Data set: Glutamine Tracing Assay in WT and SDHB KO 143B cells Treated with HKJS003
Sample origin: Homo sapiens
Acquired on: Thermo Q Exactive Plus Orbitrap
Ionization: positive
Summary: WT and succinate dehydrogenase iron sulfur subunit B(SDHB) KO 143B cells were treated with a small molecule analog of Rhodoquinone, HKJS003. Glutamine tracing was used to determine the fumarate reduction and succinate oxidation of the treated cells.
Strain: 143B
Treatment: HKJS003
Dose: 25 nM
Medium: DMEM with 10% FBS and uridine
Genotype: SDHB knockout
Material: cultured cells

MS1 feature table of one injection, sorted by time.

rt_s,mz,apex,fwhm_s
380,168.946,5.7e4,26
380,380.337,3.3e4,25
380,236.149,2.9e4,12
380,259.191,2.6e4,9
380,135.081,2.2e4,12
381,194.048,2.1e5,25
381,194.067,4.4e4,12
381,74.024,4.2e4,14
381,308.007,3.6e4,7
381,220.041,3.4e4,6
381,432.280,3.1e4,12
383,148.097,3.9e5,17
383,216.049,5.8e4,14
383,251.201,3.5e4,22
383,237.196,3.5e4,19
383,96.064,3.0e4,23
383,168.102,2.6e4,28
384,123.041,4.2e5,9
384,73.078,4.0e5,6
384,98.072,1.5e5,162
384,174.039,9.6e4,17
384,221.075,8.5e4,27
384,186.076,6.1e4,20
384,297.242,4.3e4,52
384,218.017,3.8e4,16
384,536.374,3.6e4,35
384,161.096,3.4e4,22
384,81.070,2.6e4,9
386,133.099,3.1e5,16
386,202.043,2.0e5,20
386,136.087,8.0e4,72
386,198.124,7.7e4,16
386,192.125,7.2e4,22
386,274.045,6.7e4,13
386,268.014,5.2e4,17
386,154.098,5.0e4,22
386,138.066,4.3e4,32
386,148.994,3.3e4,38
386,170.129,3.2e4,23
386,339.264,3.2e4,33
